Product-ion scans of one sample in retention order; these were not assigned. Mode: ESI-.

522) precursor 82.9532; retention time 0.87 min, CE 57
vs [> 60 %]: 82.953
m [5–25 %]: 66.958
w [≤ 5 %]: 55.985, 61.088

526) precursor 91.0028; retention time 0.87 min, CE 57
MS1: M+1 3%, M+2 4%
vs [> 60 %]: 52.825

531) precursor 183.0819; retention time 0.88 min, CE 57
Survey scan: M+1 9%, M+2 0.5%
vs [> 60 %]: 139.092, 183.082
w [≤ 5 %]: 53.032, 63.911, 109.850, 112.984, 136.070

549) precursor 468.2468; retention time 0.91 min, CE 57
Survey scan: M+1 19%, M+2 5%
vs [> 60 %]: 51.711, 69.452, 91.611, 105.580, 124.380, 148.259, 157.519, 349.812

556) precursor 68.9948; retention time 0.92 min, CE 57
vs [> 60 %]: 68.995

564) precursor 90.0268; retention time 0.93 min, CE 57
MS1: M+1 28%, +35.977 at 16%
vs [> 60 %]: 90.027
w [≤ 5 %]: 59.915, 69.946, 72.945, 77.887, 79.048

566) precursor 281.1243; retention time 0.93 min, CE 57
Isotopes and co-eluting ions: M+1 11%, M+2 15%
vs [> 60 %]: 61.987
m [5–25 %]: 53.860, 56.107, 58.285, 75.855, 141.699, 230.783, 245.744

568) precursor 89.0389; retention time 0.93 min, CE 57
vs [> 60 %]: 71.013, 87.008
s [25–60 %]: 74.928

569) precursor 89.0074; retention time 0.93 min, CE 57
vs [> 60 %]: 71.013
s [25–60 %]: 77.658

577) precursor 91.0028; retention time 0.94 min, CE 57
vs [> 60 %]: 51.621, 53.515, 58.235, 81.261

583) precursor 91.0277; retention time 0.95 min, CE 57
vs [> 60 %]: 91.028
m [5–25 %]: 63.126, 66.512, 69.665

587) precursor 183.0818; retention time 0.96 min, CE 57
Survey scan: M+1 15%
vs [> 60 %]: 139.092, 183.082
m [5–25 %]: 50.911, 68.995, 100.078, 104.924, 112.985, 116.995, 125.987

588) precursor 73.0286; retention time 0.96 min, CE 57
vs [> 60 %]: 73.029
m [5–25 %]: 72.992

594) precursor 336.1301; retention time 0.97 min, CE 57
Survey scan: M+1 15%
vs [> 60 %]: 73.028, 117.018
s [25–60 %]: 89.991, 116.107, 136.833, 220.213

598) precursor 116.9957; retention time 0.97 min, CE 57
vs [> 60 %]: 73.029
m [5–25 %]: 99.008

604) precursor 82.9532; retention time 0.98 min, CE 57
vs [> 60 %]: 82.953
m [5–25 %]: 66.958
w [≤ 5 %]: 52.056, 80.073

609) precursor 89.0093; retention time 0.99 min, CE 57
vs [> 60 %]: 53.828, 56.351, 67.940, 71.013, 78.698

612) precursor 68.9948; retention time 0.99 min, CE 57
vs [> 60 %]: 68.995
m [5–25 %]: 50.114

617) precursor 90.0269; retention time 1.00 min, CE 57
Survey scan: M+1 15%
vs [> 60 %]: 90.027
w [≤ 5 %]: 57.835, 65.849, 69.875, 73.691, 76.557, 78.969, 88.179

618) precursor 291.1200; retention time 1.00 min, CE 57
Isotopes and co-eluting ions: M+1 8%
vs [> 60 %]: 117.019
s [25–60 %]: 73.029, 79.957, 166.992

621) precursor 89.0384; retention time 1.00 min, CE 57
vs [> 60 %]: 71.013
s [25–60 %]: 81.109, 87.007

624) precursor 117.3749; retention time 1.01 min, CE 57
vs [> 60 %]: 73.029
m [5–25 %]: 99.008

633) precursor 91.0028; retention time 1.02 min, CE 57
vs [> 60 %]: 68.791

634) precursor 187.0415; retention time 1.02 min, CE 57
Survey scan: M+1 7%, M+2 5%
vs [> 60 %]: 115.020, 187.041
w [≤ 5 %]: 71.013, 116.995

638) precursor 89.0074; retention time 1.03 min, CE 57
vs [> 60 %]: 71.013
s [25–60 %]: 52.472, 86.474

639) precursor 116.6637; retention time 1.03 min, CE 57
vs [> 60 %]: 73.029
s [25–60 %]: 62.501, 62.616, 67.935, 105.085

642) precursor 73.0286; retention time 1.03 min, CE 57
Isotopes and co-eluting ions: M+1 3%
vs [> 60 %]: 73.029

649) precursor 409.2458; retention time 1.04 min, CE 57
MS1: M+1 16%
vs [> 60 %]: 409.245
s [25–60 %]: 124.966, 213.124, 267.081, 280.031

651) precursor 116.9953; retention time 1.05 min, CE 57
vs [> 60 %]: 73.029
m [5–25 %]: 99.008

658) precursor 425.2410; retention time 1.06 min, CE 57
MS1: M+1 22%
vs [> 60 %]: 425.243
s [25–60 %]: 213.123
m [5–25 %]: 53.924, 208.922, 328.122

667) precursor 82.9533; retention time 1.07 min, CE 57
vs [> 60 %]: 82.953
m [5–25 %]: 66.958
w [≤ 5 %]: 50.514, 59.182, 67.139, 70.271, 75.822

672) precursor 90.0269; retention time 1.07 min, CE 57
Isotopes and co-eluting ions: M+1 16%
vs [> 60 %]: 90.027
m [5–25 %]: 53.364, 58.803, 85.524

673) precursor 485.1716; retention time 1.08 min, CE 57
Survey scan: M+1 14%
vs [> 60 %]: 51.150, 53.003, 83.477, 91.741, 104.575, 129.355, 173.262, 176.747, 193.038, 436.916

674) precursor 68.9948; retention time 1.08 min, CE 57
vs [> 60 %]: 68.995
w [≤ 5 %]: 53.033, 53.903, 54.666, 62.576

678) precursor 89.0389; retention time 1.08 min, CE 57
vs [> 60 %]: 71.013, 87.008
s [25–60 %]: 53.915, 65.009, 67.987, 69.006

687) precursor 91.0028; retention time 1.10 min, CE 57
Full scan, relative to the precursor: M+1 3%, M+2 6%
vs [> 60 %]: 56.267, 57.614, 60.096, 67.468, 75.845, 84.355, 86.014

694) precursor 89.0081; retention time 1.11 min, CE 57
vs [> 60 %]: 71.013
s [25–60 %]: 87.008

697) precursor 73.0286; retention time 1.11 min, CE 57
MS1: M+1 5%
vs [> 60 %]: 73.029
w [≤ 5 %]: 56.408

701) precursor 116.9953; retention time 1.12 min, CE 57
vs [> 60 %]: 73.029
m [5–25 %]: 99.008
w [≤ 5 %]: 76.977, 99.924

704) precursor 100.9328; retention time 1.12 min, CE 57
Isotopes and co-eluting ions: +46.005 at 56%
vs [> 60 %]: 71.985, 100.933

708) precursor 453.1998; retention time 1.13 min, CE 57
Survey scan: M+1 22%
vs [> 60 %]: 53.043, 61.958, 154.819, 155.139, 159.079, 227.103, 267.043

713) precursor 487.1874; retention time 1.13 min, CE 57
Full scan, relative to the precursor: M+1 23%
vs [> 60 %]: 103.029, 110.028, 220.827, 254.940, 365.403

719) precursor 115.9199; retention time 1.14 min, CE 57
vs [> 60 %]: 99.925, 115.920
m [5–25 %]: 66.939

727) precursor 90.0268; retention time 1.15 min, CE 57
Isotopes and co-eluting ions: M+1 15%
vs [> 60 %]: 90.027
m [5–25 %]: 51.260, 71.577, 82.000

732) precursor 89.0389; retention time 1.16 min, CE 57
vs [> 60 %]: 71.013
s [25–60 %]: 52.013, 84.016

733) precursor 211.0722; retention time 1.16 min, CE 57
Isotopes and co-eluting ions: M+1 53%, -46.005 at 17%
vs [> 60 %]: 211.071
s [25–60 %]: 82.960, 123.056, 165.030, 167.082, 193.061
m [5–25 %]: 82.968, 108.032, 137.035, 139.050, 169.061, 170.985

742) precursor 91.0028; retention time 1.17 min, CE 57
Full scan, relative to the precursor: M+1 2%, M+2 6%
vs [> 60 %]: 60.082, 79.273

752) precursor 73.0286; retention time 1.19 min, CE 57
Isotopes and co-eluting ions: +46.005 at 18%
vs [> 60 %]: 73.029
m [5–25 %]: 52.592, 58.137

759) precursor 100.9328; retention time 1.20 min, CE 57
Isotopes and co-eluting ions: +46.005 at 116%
vs [> 60 %]: 100.933
s [25–60 %]: 50.050, 89.002, 96.989

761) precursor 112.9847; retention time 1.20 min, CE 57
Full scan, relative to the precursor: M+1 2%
vs [> 60 %]: 68.995
w [≤ 5 %]: 112.985

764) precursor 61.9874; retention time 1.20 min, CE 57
vs [> 60 %]: 61.987
w [≤ 5 %]: 52.242

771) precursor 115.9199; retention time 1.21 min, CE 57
vs [> 60 %]: 99.925, 115.920
m [5–25 %]: 51.068

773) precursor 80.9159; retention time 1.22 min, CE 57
vs [> 60 %]: 80.916

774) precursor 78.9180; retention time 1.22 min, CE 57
vs [> 60 %]: 78.918
w [≤ 5 %]: 63.944, 63.961

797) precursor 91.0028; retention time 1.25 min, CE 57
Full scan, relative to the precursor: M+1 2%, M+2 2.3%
vs [> 60 %]: 50.431, 54.629, 54.730, 61.721, 63.336, 66.304, 75.816

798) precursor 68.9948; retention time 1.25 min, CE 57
vs [> 60 %]: 68.995
w [≤ 5 %]: 57.017

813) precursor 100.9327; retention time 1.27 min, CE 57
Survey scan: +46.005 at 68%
vs [> 60 %]: 100.933
s [25–60 %]: 76.013

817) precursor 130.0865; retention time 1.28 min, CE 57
vs [> 60 %]: 88.039
m [5–25 %]: 130.086

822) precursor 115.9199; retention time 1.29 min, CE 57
vs [> 60 %]: 99.925, 115.920
m [5–25 %]: 104.931, 111.147

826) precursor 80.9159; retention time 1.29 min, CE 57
vs [> 60 %]: 80.916

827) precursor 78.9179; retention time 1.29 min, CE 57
vs [> 60 %]: 78.918

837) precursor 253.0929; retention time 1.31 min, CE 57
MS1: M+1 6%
vs [> 60 %]: 80.916
m [5–25 %]: 60.962, 78.918, 104.937, 172.990

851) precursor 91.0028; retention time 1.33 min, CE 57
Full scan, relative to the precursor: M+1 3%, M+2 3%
vs [> 60 %]: 55.919, 57.311, 79.483, 88.596

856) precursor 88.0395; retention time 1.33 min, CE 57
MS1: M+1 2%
vs [> 60 %]: 88.040
w [≤ 5 %]: 52.142, 63.543, 68.757, 72.929

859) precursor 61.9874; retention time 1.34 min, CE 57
vs [> 60 %]: 61.987
w [≤ 5 %]: 54.279

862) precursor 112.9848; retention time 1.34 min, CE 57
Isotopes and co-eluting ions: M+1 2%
vs [> 60 %]: 68.995
w [≤ 5 %]: 112.985

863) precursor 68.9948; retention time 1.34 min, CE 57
vs [> 60 %]: 68.995
w [≤ 5 %]: 52.925, 63.540

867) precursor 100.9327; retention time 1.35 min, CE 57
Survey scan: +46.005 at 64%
vs [> 60 %]: 92.989, 100.932

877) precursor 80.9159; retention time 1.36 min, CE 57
vs [> 60 %]: 80.916

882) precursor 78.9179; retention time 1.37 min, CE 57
vs [> 60 %]: 78.918

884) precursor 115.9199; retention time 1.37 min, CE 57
vs [> 60 %]: 99.925, 115.920
m [5–25 %]: 55.122, 71.433, 87.684

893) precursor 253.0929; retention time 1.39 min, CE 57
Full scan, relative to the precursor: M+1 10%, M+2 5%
vs [> 60 %]: 80.916, 172.990
s [25–60 %]: 154.979
m [5–25 %]: 132.821

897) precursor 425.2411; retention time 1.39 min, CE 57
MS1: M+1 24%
vs [> 60 %]: 425.241
s [25–60 %]: 107.355
m [5–25 %]: 98.832, 106.160, 111.433, 161.565, 183.013, 296.048

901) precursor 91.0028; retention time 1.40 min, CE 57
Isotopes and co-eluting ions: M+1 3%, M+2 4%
vs [> 60 %]: 51.472

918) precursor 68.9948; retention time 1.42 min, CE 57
vs [> 60 %]: 68.995
m [5–25 %]: 63.909
w [≤ 5 %]: 53.214, 60.835

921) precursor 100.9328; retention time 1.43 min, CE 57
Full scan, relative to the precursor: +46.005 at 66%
vs [> 60 %]: 100.933
s [25–60 %]: 51.396, 59.517

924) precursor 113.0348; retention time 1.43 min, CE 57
vs [> 60 %]: 68.995

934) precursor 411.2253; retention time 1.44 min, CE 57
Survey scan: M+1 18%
vs [> 60 %]: 411.226
s [25–60 %]: 70.036, 119.963, 406.064

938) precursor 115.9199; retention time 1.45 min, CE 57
vs [> 60 %]: 115.920
s [25–60 %]: 99.925
m [5–25 %]: 88.939

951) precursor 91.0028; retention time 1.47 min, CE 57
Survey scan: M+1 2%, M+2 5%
vs [> 60 %]: 50.079, 57.333, 60.726, 63.914, 70.453, 74.200

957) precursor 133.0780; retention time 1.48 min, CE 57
vs [> 60 %]: 71.013
s [25–60 %]: 87.008
m [5–25 %]: 87.044, 89.024

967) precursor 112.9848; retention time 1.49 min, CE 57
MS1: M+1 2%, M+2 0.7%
vs [> 60 %]: 68.995
w [≤ 5 %]: 112.985

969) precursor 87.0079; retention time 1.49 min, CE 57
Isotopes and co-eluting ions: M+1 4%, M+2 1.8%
vs [> 60 %]: 87.008
m [5–25 %]: 60.801, 82.714

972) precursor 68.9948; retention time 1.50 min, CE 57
vs [> 60 %]: 68.995
w [≤ 5 %]: 59.662

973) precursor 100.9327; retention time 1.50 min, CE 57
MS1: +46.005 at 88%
vs [> 60 %]: 100.933
s [25–60 %]: 56.118, 71.180, 87.513

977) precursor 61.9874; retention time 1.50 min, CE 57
vs [> 60 %]: 61.987

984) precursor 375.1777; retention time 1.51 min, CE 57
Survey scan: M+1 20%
vs [> 60 %]: 62.101, 63.233, 65.673, 79.346, 114.850, 133.050
s [25–60 %]: 50.652, 51.145, 56.759, 174.245

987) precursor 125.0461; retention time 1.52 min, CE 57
vs [> 60 %]: 125.046
s [25–60 %]: 100.500

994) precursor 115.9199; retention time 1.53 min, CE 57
vs [> 60 %]: 99.925, 115.920
m [5–25 %]: 83.931

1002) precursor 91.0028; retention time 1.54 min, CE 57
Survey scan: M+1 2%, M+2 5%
vs [> 60 %]: 50.072, 50.897, 61.984, 79.072

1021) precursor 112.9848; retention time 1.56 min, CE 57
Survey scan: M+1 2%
vs [> 60 %]: 68.995
w [≤ 5 %]: 100.277, 112.985

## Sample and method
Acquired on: Thermo Q Exactive HF hybrid Orbitrap
Treatment: vehicle (DMSO)
Material: bacterial growth medium
Dose: 20 µM
Run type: medium control
Medium: Brain Heart Infusion
Run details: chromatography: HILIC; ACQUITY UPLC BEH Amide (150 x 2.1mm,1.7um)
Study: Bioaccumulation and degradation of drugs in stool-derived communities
